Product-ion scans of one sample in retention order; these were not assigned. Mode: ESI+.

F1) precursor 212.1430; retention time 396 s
m/z:212.140 I:100
m/z:165.055 I:40
m/z:154.972 I:35
m/z:193.008 I:34
m/z:95.084 I:32
m/z:187.973 I:32
m/z:170.091 I:32
m/z:113.060 I:30
m/z:188.134 I:30
m/z:132.102 I:29
m/z:195.118 I:28
m/z:130.083 I:27
m/z:86.114 I:23
m/z:195.174 I:22
m/z:153.976 I:21
m/z:195.085 I:21
m/z:153.072 I:20
m/z:152.930 I:19

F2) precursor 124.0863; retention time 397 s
m/z:124.089 I:100
m/z:88.019 I:48
m/z:107.050 I:39
m/z:112.033 I:35
m/z:100.032 I:34
m/z:113.035 I:14
m/z:121.978 I:10

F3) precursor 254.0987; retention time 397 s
m/z:172.094 I:100
m/z:254.096 I:96
m/z:87.044 I:73
m/z:87.076 I:41
m/z:198.106 I:41
m/z:163.074 I:38
m/z:164.891 I:37
m/z:125.096 I:35
m/z:240.120 I:34
m/z:217.077 I:33
m/z:133.079 I:29
m/z:123.114 I:28
m/z:231.935 I:25
m/z:196.158 I:15

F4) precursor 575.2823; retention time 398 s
m/z:575.283 I:100
m/z:455.330 I:20
m/z:166.085 I:19
m/z:123.942 I:18
m/z:392.026 I:18
m/z:197.050 I:18
m/z:517.289 I:18
m/z:565.896 I:16
m/z:573.415 I:16
m/z:481.288 I:16
m/z:285.127 I:16
m/z:141.163 I:15
m/z:226.916 I:15
m/z:437.033 I:15
m/z:254.106 I:15
m/z:199.115 I:14
m/z:514.129 I:14
m/z:133.082 I:14

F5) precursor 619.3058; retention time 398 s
m/z:619.306 I:100
m/z:499.357 I:36
m/z:617.434 I:15
m/z:177.114 I:14
m/z:397.238 I:12
m/z:500.373 I:12
m/z:155.101 I:11
m/z:265.103 I:11
m/z:133.085 I:10
m/z:609.400 I:10
m/z:89.055 I:10
m/z:421.200 I:9
m/z:309.129 I:9
m/z:102.060 I:9
m/z:353.821 I:9
m/z:367.861 I:9
m/z:540.365 I:9
m/z:611.421 I:9

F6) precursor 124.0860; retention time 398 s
m/z:124.087 I:100
m/z:123.092 I:26
m/z:124.048 I:24
m/z:123.942 I:6
m/z:124.113 I:4

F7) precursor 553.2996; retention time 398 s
m/z:473.345 I:100
m/z:474.345 I:79
m/z:382.278 I:31
m/z:462.281 I:26
m/z:551.348 I:25
m/z:254.103 I:22
m/z:133.087 I:21
m/z:251.988 I:21
m/z:387.133 I:20
m/z:166.085 I:20
m/z:316.106 I:20
m/z:333.158 I:20
m/z:507.117 I:19
m/z:203.155 I:19
m/z:516.024 I:19
m/z:171.124 I:18
m/z:385.453 I:18
m/z:131.089 I:18

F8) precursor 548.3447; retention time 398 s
m/z:468.396 I:100
m/z:451.360 I:58
m/z:177.119 I:46
m/z:465.235 I:46
m/z:423.328 I:45
m/z:513.120 I:45
m/z:89.059 I:42
m/z:222.076 I:41
m/z:305.237 I:41
m/z:179.068 I:40
m/z:195.115 I:40
m/z:403.236 I:40
m/z:455.154 I:40
m/z:450.066 I:39
m/z:451.425 I:39
m/z:483.082 I:38
m/z:329.222 I:38
m/z:359.226 I:38

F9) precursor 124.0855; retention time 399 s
m/z:124.085 I:100
m/z:97.072 I:18
m/z:87.991 I:18
m/z:106.972 I:15
m/z:88.928 I:11

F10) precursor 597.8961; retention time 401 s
m/z:517.367 I:100
m/z:595.419 I:49
m/z:133.083 I:32
m/z:595.388 I:30
m/z:595.917 I:28
m/z:518.375 I:26
m/z:177.112 I:22
m/z:377.222 I:20
m/z:587.417 I:20
m/z:241.131 I:18
m/z:523.347 I:18
m/z:587.911 I:18
m/z:267.187 I:17
m/z:502.810 I:17
m/z:230.151 I:17
m/z:586.930 I:17
m/z:596.395 I:17
m/z:565.385 I:17

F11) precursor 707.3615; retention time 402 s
m/z:707.360 I:100
m/z:587.406 I:14
m/z:588.407 I:13
m/z:386.190 I:11
m/z:134.095 I:10
m/z:363.246 I:10
m/z:368.135 I:10
m/z:366.261 I:9
m/z:525.378 I:9
m/z:255.083 I:9
m/z:149.087 I:9
m/z:607.434 I:9
m/z:251.789 I:8
m/z:451.298 I:8
m/z:526.335 I:8
m/z:619.274 I:8
m/z:704.994 I:8
m/z:469.145 I:7

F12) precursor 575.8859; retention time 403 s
m/z:573.401 I:100
m/z:575.878 I:89
m/z:480.817 I:76
m/z:538.527 I:69
m/z:477.332 I:60
m/z:83.082 I:56
m/z:276.165 I:55
m/z:346.237 I:55
m/z:294.204 I:53
m/z:567.407 I:52
m/z:102.066 I:51
m/z:296.154 I:51
m/z:554.785 I:50
m/z:254.109 I:50
m/z:565.886 I:48
m/z:401.246 I:47
m/z:443.096 I:45
m/z:161.051 I:44

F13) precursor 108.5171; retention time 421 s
m/z:99.514 I:100
m/z:98.011 I:77
m/z:101.011 I:73
m/z:86.504 I:52

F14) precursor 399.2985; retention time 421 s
m/z:339.264 I:100
m/z:399.303 I:37
m/z:311.295 I:28
m/z:340.274 I:27
m/z:154.040 I:16
m/z:194.012 I:14
m/z:254.157 I:13
m/z:380.322 I:13
m/z:207.204 I:12
m/z:379.315 I:12
m/z:281.183 I:11
m/z:394.273 I:11
m/z:331.223 I:11
m/z:302.261 I:10
m/z:311.118 I:10
m/z:312.296 I:10
m/z:341.269 I:10
m/z:254.094 I:10

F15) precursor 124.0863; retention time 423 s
m/z:124.086 I:100
m/z:91.025 I:15

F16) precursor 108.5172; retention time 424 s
m/z:108.515 I:100
m/z:89.510 I:63
m/z:97.511 I:56
m/z:98.013 I:55
m/z:99.516 I:54
m/z:106.012 I:50
m/z:93.058 I:49
m/z:98.513 I:39

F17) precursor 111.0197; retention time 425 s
m/z:100.042 I:100
m/z:106.014 I:96
m/z:97.033 I:93
m/z:97.009 I:89
m/z:79.018 I:84
m/z:88.004 I:84
m/z:88.023 I:79
m/z:77.997 I:74
m/z:100.012 I:68
m/z:100.018 I:62
m/z:92.092 I:33

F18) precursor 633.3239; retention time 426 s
m/z:633.321 I:100
m/z:368.009 I:23
m/z:109.067 I:19
m/z:276.096 I:18
m/z:600.438 I:17
m/z:630.605 I:16
m/z:336.993 I:16
m/z:279.083 I:15
m/z:175.144 I:15
m/z:609.062 I:15
m/z:513.375 I:14
m/z:593.066 I:14
m/z:343.274 I:13
m/z:315.188 I:13
m/z:629.483 I:13
m/z:261.091 I:12
m/z:371.109 I:12
m/z:380.939 I:12

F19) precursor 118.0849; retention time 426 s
m/z:118.084 I:100
m/z:107.015 I:28
m/z:109.400 I:9

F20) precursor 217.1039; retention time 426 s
m/z:217.103 I:100
m/z:205.123 I:60
m/z:149.087 I:39
m/z:174.997 I:39
m/z:153.089 I:38
m/z:131.101 I:35
m/z:107.897 I:4
m/z:166.999 I:4

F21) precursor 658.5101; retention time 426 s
m/z:575.411 I:100
m/z:658.500 I:81
m/z:576.410 I:69
m/z:177.113 I:61
m/z:201.140 I:45
m/z:169.063 I:42
m/z:273.114 I:41
m/z:121.099 I:41
m/z:131.064 I:41
m/z:339.250 I:39
m/z:293.209 I:38
m/z:442.352 I:38
m/z:471.288 I:38
m/z:655.910 I:37
m/z:173.145 I:35
m/z:118.097 I:34
m/z:285.184 I:34
m/z:231.206 I:33

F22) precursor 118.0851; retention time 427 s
m/z:118.085 I:100
m/z:85.946 I:13
m/z:94.691 I:2

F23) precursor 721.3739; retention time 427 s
m/z:721.374 I:100
m/z:386.269 I:18
m/z:242.093 I:17
m/z:404.846 I:17
m/z:486.979 I:16
m/z:633.429 I:16
m/z:239.086 I:15
m/z:309.140 I:15
m/z:334.967 I:14
m/z:251.165 I:13
m/z:342.802 I:13
m/z:576.920 I:13
m/z:601.502 I:13
m/z:602.437 I:13
m/z:339.157 I:13
m/z:605.319 I:12
m/z:359.207 I:12
m/z:298.856 I:11

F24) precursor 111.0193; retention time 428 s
m/z:94.976 I:100
m/z:100.013 I:89
m/z:79.015 I:85
m/z:88.025 I:83
m/z:87.002 I:80
m/z:100.030 I:77
m/z:87.017 I:74
m/z:109.013 I:69
m/z:109.038 I:61
m/z:96.013 I:56
m/z:107.011 I:56
m/z:111.019 I:55
m/z:97.009 I:52
m/z:97.029 I:49
m/z:102.040 I:49

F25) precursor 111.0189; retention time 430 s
m/z:97.028 I:100
m/z:97.012 I:37
m/z:88.004 I:36
m/z:88.020 I:35
m/z:91.027 I:35
m/z:106.014 I:33
m/z:100.011 I:32
m/z:98.008 I:30
m/z:99.013 I:29
m/z:105.132 I:21
m/z:100.899 I:10
m/z:101.102 I:6
m/z:99.863 I:5

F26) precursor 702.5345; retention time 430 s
m/z:702.544 I:100
m/z:133.084 I:37
m/z:427.201 I:35
m/z:89.061 I:31
m/z:255.099 I:27
m/z:283.257 I:26
m/z:275.195 I:25
m/z:221.132 I:24
m/z:401.199 I:24
m/z:243.099 I:24
m/z:346.893 I:24
m/z:685.512 I:24
m/z:386.969 I:23
m/z:498.900 I:23
m/z:309.885 I:23
m/z:140.069 I:22
m/z:358.244 I:22
m/z:131.073 I:22

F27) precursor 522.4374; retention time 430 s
m/z:145.119 I:100
m/z:282.140 I:41
m/z:327.316 I:39
m/z:474.349 I:38
m/z:505.406 I:37
m/z:475.312 I:34
m/z:123.087 I:33
m/z:141.166 I:32
m/z:210.125 I:31
m/z:356.264 I:30
m/z:390.288 I:30
m/z:275.785 I:29
m/z:121.097 I:28
m/z:302.853 I:28
m/z:140.105 I:28
m/z:519.979 I:28
m/z:218.127 I:26
m/z:197.223 I:26

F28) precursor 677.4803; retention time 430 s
m/z:677.476 I:100
m/z:373.233 I:21
m/z:273.137 I:19
m/z:675.973 I:18
m/z:184.072 I:17
m/z:366.128 I:17
m/z:301.222 I:17
m/z:284.285 I:16
m/z:286.232 I:16
m/z:298.915 I:15
m/z:356.264 I:15
m/z:156.998 I:14
m/z:427.203 I:13
m/z:634.125 I:13
m/z:675.320 I:13
m/z:101.094 I:13
m/z:671.231 I:13
m/z:674.191 I:13

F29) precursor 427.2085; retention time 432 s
m/z:427.214 I:100
m/z:142.935 I:25
m/z:131.972 I:24
m/z:172.093 I:24
m/z:152.102 I:23
m/z:145.059 I:22
m/z:254.100 I:21
m/z:411.320 I:21
m/z:212.089 I:20
m/z:306.131 I:20
m/z:425.396 I:20
m/z:217.124 I:20
m/z:341.247 I:20
m/z:233.230 I:19
m/z:153.099 I:19
m/z:321.199 I:19
m/z:408.233 I:19
m/z:326.321 I:18

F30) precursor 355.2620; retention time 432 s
m/z:355.258 I:100
m/z:291.214 I:29
m/z:328.007 I:27
m/z:297.867 I:25
m/z:206.961 I:24
m/z:331.295 I:23
m/z:313.292 I:22
m/z:169.187 I:21
m/z:95.083 I:21
m/z:331.216 I:20
m/z:181.162 I:19
m/z:246.109 I:19
m/z:349.895 I:18
m/z:332.306 I:18
m/z:311.041 I:17
m/z:281.236 I:17
m/z:352.663 I:17
m/z:310.806 I:14

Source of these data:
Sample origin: Homo sapiens
MS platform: maXis
Study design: Skin swabs from healthy volunteers were collected weekly over 9 weeks while beauty product use was stopped, then a set of common products was applied, then normal routines resumed. The study asks how personal care products change skin chemistry and how long their ingredients persist.
Run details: time: week 0; method: C18 positive ESI, maXis Q-TOF; clinical group: healthy; treatment: personal products before study; material: skin swab, Arm
Study: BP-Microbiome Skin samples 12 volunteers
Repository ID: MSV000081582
